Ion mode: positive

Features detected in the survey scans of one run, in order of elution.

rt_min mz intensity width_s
15.58 223.990 3.1e1 3
15.58 560.514 2.9e1 4
15.58 702.685 1.8e1 4
15.59 186.988 4.5e1 17
15.59 645.613 2.8e1 14
15.59 688.672 2.8e1 4
15.59 523.508 2.6e1 3
15.59 525.527 2.6e1 19
15.59 182.192 2.3e1 11
15.59 547.493 2.0e1 6
15.59 125.976 1.0e1 6
15.59 699.646 9.1e0 5
15.60 540.548 4.5e1 5
15.60 658.623 2.9e1 4
15.60 687.644 1.6e1 6
15.60 685.653 1.2e1 7
15.61 592.588 5.4e1 4
15.61 632.609 4.6e1 15
15.61 636.650 4.1e1 5
15.61 602.573 4.1e1 4
15.61 638.667 3.4e1 8
15.61 565.549 3.3e1 12
15.61 605.577 3.1e1 4
15.61 659.617 2.8e1 3
15.61 583.601 2.3e1 3
15.61 355.287 1.0e1 4
15.61 124.965 9.6e0 5
15.62 550.543 5.1e1 4
15.62 634.630 4.6e1 6
15.62 662.661 3.7e1 3
15.62 652.672 3.0e1 5
15.62 709.677 1.4e1 5
15.62 679.694 1.3e1 6
15.62 497.496 1.2e1 6
15.62 408.368 1.1e1 6
15.63 524.517 4.8e1 9
15.63 596.614 3.6e1 4
15.63 165.994 3.0e1 4
15.63 494.472 2.8e1 9
15.63 480.448 2.3e1 13
15.63 673.642 1.8e1 10
15.63 445.316 1.8e1 3
15.63 256.921 1.2e1 4
15.64 607.595 3.6e1 19
15.64 534.513 3.2e1 8
15.64 498.501 2.9e1 18
15.64 603.568 2.6e1 6
15.64 506.481 2.3e1 7
15.64 640.610 2.2e1 4
15.64 686.651 2.2e1 13
15.64 140.964 1.4e1 4
15.64 591.578 3.6e1 7
15.64 674.655 3.0e1 4
15.64 482.464 2.7e1 3
15.64 556.584 2.6e1 7
15.64 138.983 2.5e1 9
15.64 668.620 2.3e1 5
15.64 136.028 1.5e1 18
15.64 504.450 1.3e1 7
15.64 183.965 1.0e1 9
15.65 511.498 2.8e1 5
15.65 103.956 2.0e1 6
15.65 513.531 1.8e1 8
15.65 691.687 1.5e1 6
15.65 509.481 1.4e1 5
15.66 548.523 5.0e1 12
15.66 223.995 4.8e1 4
15.66 642.600 3.5e1 9
15.66 546.508 3.2e1 26
15.66 537.521 2.6e1 7
15.66 672.650 2.6e1 8
15.66 625.645 2.4e1 3
15.66 684.633 2.2e1 4
15.66 484.487 1.9e1 3
15.66 500.516 1.3e1 6
15.67 638.655 4.2e1 7
15.67 510.501 3.9e1 20
15.67 429.406 3.1e1 9
15.67 623.626 3.0e1 16
15.67 551.538 2.9e1 3
15.67 496.486 2.7e1 4
15.67 563.532 2.5e1 4
15.67 569.596 1.9e1 5
15.67 528.553 1.7e1 7
15.67 340.363 1.6e1 7
15.67 102.128 1.4e1 5
15.68 522.499 5.2e1 10
15.68 648.640 4.5e1 9
15.68 586.533 3.3e1 4
15.68 678.684 3.2e1 4
15.68 284.913 3.1e1 4
15.68 589.556 2.9e1 10
15.68 677.679 2.0e1 10
15.68 697.637 1.2e1 3
15.69 634.626 5.0e1 4
15.69 535.508 2.4e1 5
15.69 518.462 1.6e1 5
15.69 663.465 1.6e1 7
15.69 466.436 1.4e1 3
15.69 554.561 5.4e1 3
15.69 616.581 4.5e1 14
15.69 223.992 3.4e1 4
15.69 555.576 2.1e1 7
15.69 714.697 1.9e1 3
15.69 712.676 1.5e1 6
15.69 273.173 1.2e1 5
15.70 610.634 5.0e1 5
15.70 666.675 3.0e1 6
15.70 101.010 2.9e1 16
15.70 496.491 2.7e1 14
15.70 871.584 2.1e1 7
15.70 103.961 2.0e1 7
15.70 158.966 1.4e1 4
15.70 110.018 1.1e1 3
15.70 724.669 1.0e1 4
15.71 182.968 4.9e1 6
15.71 575.534 2.4e1 8
15.71 643.611 1.9e1 4
15.71 521.487 1.6e1 2
15.71 626.663 1.5e1 7
15.71 443.328 1.4e1 3
15.72 570.604 2.7e1 9
15.72 539.532 2.5e1 8
15.72 482.472 2.2e1 5
15.72 673.640 1.9e1 3
15.72 500.526 1.8e1 4
15.72 584.615 1.7e1 8
15.72 754.710 1.1e1 5
15.73 590.567 5.1e1 29
15.73 582.597 4.2e1 3
15.73 508.486 3.8e1 6
15.73 630.604 3.8e1 8
15.73 284.917 3.2e1 3
15.73 245.889 3.2e1 3
15.73 690.697 2.8e1 2
15.73 541.548 2.5e1 6
15.73 706.711 1.7e1 4
15.73 241.895 1.1e1 4
15.74 692.689 2.6e1 4
15.74 659.623 2.4e1 4
15.74 716.697 1.9e1 2
15.74 244.890 1.1e1 6
15.74 618.416 1.0e1 4
15.74 396.337 9.5e0 3
15.75 534.504 3.6e1 5
15.75 676.667 3.5e1 4
15.75 595.597 3.3e1 9
15.75 512.513 2.8e1 2
15.75 675.644 2.2e1 5
15.75 724.687 1.4e1 5
15.75 498.389 1.2e1 5
15.75 250.183 1.0e1 5
15.75 223.994 3.2e1 10
15.75 146.986 3.1e1 9
15.75 165.995 3.0e1 11
15.75 587.531 2.4e1 9
15.75 585.616 1.3e1 5
15.75 149.029 1.0e1 3
15.76 568.580 5.4e1 5
15.76 636.643 4.8e1 3
15.76 609.618 3.6e1 10
15.76 642.591 3.2e1 4
15.76 581.581 3.2e1 5
15.76 603.569 2.8e1 6
15.76 690.684 2.6e1 5
15.77 596.621 3.8e1 5
15.77 553.554 3.4e1 27
15.77 656.610 3.0e1 6
15.77 751.485 1.5e1 5
15.77 744.732 1.1e1 9
15.78 662.658 4.9e1 20
15.78 610.631 4.5e1 4
15.78 616.581 3.9e1 5
15.78 651.644 3.4e1 5
15.78 186.984 3.4e1 4
15.78 600.556 3.1e1 14
15.78 932.635 2.5e1 3
15.78 597.615 2.5e1 8
15.78 573.515 2.4e1 5
15.78 556.570 2.4e1 5
15.78 539.543 2.2e1 3
15.78 484.489 2.0e1 6
15.78 533.482 1.7e1 4
15.78 112.089 1.6e1 16
15.79 644.607 4.3e1 9
15.79 522.503 3.9e1 3
15.79 647.634 3.2e1 15
15.79 551.541 3.0e1 6
15.79 528.551 2.3e1 7
15.79 702.700 1.9e1 5
15.79 136.031 1.8e1 3
15.79 355.287 1.4e1 4
15.79 472.488 1.4e1 6
15.80 579.565 5.1e1 21
15.80 510.499 4.3e1 4
15.80 588.548 4.2e1 7
15.80 937.584 3.0e1 6
15.80 598.526 2.7e1 8
15.80 666.680 2.5e1 4
15.80 627.574 2.0e1 6
15.80 110.021 1.3e1 8
15.80 705.704 1.3e1 5
15.80 140.997 4.5e1 6
15.80 607.595 3.6e1 3
15.80 676.679 3.6e1 16
15.80 619.598 3.4e1 3
15.80 539.532 3.2e1 6
15.80 354.202 3.0e1 3
15.80 558.512 2.4e1 6
15.80 494.473 2.2e1 6
15.80 492.452 1.7e1 5
15.81 534.509 3.9e1 7
15.81 384.356 3.7e1 6
15.81 688.660 3.1e1 8
15.81 674.665 3.0e1 9
15.81 396.234 2.9e1 3
15.81 684.641 1.9e1 4
15.81 183.967 1.4e1 5
15.81 473.357 1.4e1 3
15.81 114.017 1.3e1 8
15.82 664.668 4.2e1 6
15.82 617.581 3.4e1 6
15.82 146.984 3.1e1 5
15.82 542.572 2.6e1 11
15.82 704.701 2.6e1 12
15.82 570.459 2.3e1 3
15.82 871.555 1.7e1 5
15.83 636.648 4.5e1 4
15.83 649.639 3.4e1 13
15.83 520.490 3.2e1 5
15.83 510.508 3.1e1 5
15.83 546.497 2.8e1 12
15.83 532.489 2.3e1 23
15.83 671.619 2.1e1 7
15.83 669.617 2.0e1 7
15.83 136.027 1.9e1 18
15.83 556.587 1.8e1 5
15.83 928.249 1.7e1 12
15.83 273.166 1.0e1 6
15.84 565.551 3.5e1 7
15.84 522.512 3.3e1 4
15.84 656.613 2.8e1 9
15.84 677.685 2.8e1 6
15.84 506.467 2.6e1 8
15.84 583.602 2.4e1 6
15.84 734.738 1.4e1 6
15.85 596.607 5.4e1 4
15.85 602.565 5.4e1 23
15.85 582.590 4.4e1 5
15.85 686.658 2.9e1 9
15.85 688.679 2.8e1 6
15.85 537.516 2.1e1 4
15.86 536.521 4.8e1 23
15.86 623.629 3.5e1 5
15.86 495.471 2.0e1 4
15.86 458.472 1.1e1 7
15.86 624.642 4.6e1 16
15.86 633.618 3.6e1 13
15.86 639.661 2.4e1 9
15.86 401.298 2.2e1 4
15.86 570.484 2.1e1 4
15.86 561.523 1.9e1 3
15.86 505.445 1.2e1 5
15.87 526.540 3.8e1 15
15.87 702.703 2.7e1 4
15.87 466.426 1.5e1 4
15.87 514.548 1.5e1 3
15.88 658.626 4.4e1 7
15.88 637.633 3.0e1 6
15.88 647.629 3.0e1 2
15.88 549.521 2.8e1 6
15.88 102.130 1.6e1 12
15.89 648.642 4.9e1 12
15.89 510.500 4.3e1 9
15.89 674.645 2.9e1 7
15.89 586.525 2.3e1 5
15.89 665.456 1.3e1 8
15.90 146.985 3.5e1 8
15.90 496.485 3.3e1 7
15.90 413.275 2.6e1 9
15.90 541.563 1.8e1 4
15.90 531.479 1.7e1 3
15.90 744.744 1.4e1 3
15.90 228.194 1.0e1 4
15.91 618.599 5.2e1 23
15.91 565.544 3.8e1 5
15.91 658.618 3.8e1 4
15.91 526.530 3.8e1 7
15.91 595.594 3.4e1 5
15.91 611.635 3.1e1 11
15.91 569.589 2.6e1 6
15.91 665.672 2.3e1 6
15.91 506.483 2.2e1 8
15.91 486.510 1.7e1 10
15.91 528.424 1.4e1 5
15.91 681.724 1.1e1 6
15.91 602.571 5.2e1 4
15.91 638.662 4.4e1 7
15.91 630.592 4.2e1 11
15.91 391.292 1.9e1 3
15.91 521.497 1.4e1 3
15.91 905.755 1.1e1 3
15.92 574.532 4.8e1 21
15.92 551.541 4.1e1 11
15.92 621.610 3.6e1 24
15.92 609.606 3.5e1 4
15.92 617.592 2.8e1 8
15.92 642.588 2.4e1 6
15.92 927.234 2.3e1 4
15.92 149.024 1.3e1 6
15.93 632.610 5.2e1 7
15.93 182.966 3.5e1 14
15.93 534.514 3.1e1 5
15.93 678.693 3.1e1 4
15.93 357.260 2.6e1 5
15.93 615.566 2.5e1 6
15.93 142.995 1.8e1 5
15.93 758.593 9.4e0 5
15.94 581.581 4.4e1 8
15.94 619.604 3.6e1 6
15.94 639.659 2.8e1 4
15.94 668.624 2.7e1 4
15.94 284.919 2.5e1 13
15.94 509.495 2.4e1 13
15.94 504.451 1.1e1 5
15.95 575.523 3.1e1 3
15.95 186.982 2.9e1 3
15.95 671.631 2.0e1 4
15.95 715.698 1.3e1 4
15.96 582.598 5.2e1 12
15.96 644.613 4.4e1 10
15.96 508.494 3.2e1 7
15.96 539.539 2.7e1 8
15.96 556.580 2.7e1 4
15.96 651.420 2.1e1 5
15.96 663.479 1.9e1 3
15.96 445.328 1.7e1 4
15.96 492.457 1.7e1 11
15.96 450.377 1.4e1 5
15.97 540.551 4.9e1 25
15.97 141.000 4.8e1 21
15.97 520.488 3.7e1 7
15.97 537.527 2.9e1 8
15.97 629.575 2.5e1 5
15.97 703.698 1.7e1 6
15.97 804.574 1.3e1 5
15.97 634.635 5.0e1 3
15.97 638.648 4.6e1 3
15.97 635.636 3.4e1 4
15.97 542.563 2.7e1 15
15.97 549.527 2.7e1 5
15.97 535.503 2.2e1 5
15.97 102.095 1.2e1 9
15.97 105.957 1.0e1 7
15.97 770.747 9.9e0 3
15.98 143.963 5.3e1 26
15.98 622.635 5.2e1 6
15.98 141.984 3.6e1 8
15.98 512.517 3.4e1 9
15.98 245.890 2.1e1 3
15.98 705.718 1.9e1 4
15.98 102.089 1.2e1 4
15.98 711.664 1.2e1 5
15.98 335.280 1.0e1 5
15.99 567.567 3.7e1 11
15.99 619.592 3.7e1 5
15.99 672.639 2.9e1 5
15.99 559.492 2.3e1 5
15.99 612.654 2.0e1 5
15.99 641.575 1.8e1 6
15.99 170.101 1.3e1 6
15.99 138.980 1.0e1 5
16.00 536.519 4.8e1 17
16.00 678.678 3.6e1 7
16.00 651.648 3.5e1 4
16.00 146.981 3.2e1 4
16.00 718.723 2.5e1 4
16.00 112.516 2.1e1 4
16.00 470.470 2.1e1 5
16.00 557.487 1.6e1 4
16.00 516.449 1.3e1 7
16.00 530.465 1.1e1 3
16.01 524.517 5.0e1 12
16.01 644.620 3.9e1 4
16.01 565.557 3.7e1 9
16.01 526.532 3.6e1 10
16.01 658.628 3.5e1 4
16.01 684.646 2.0e1 7
16.01 751.531 1.3e1 7
16.01 391.301 1.0e1 4
16.02 624.652 4.1e1 7
16.02 591.559 3.9e1 13
16.02 522.504 3.9e1 21
16.02 551.523 3.7e1 4
16.02 673.654 2.9e1 4
16.02 547.499 2.6e1 7
16.02 655.604 1.9e1 5
16.02 100.012 1.9e1 18
16.02 663.449 1.6e1 5
16.02 610.619 4.9e1 7
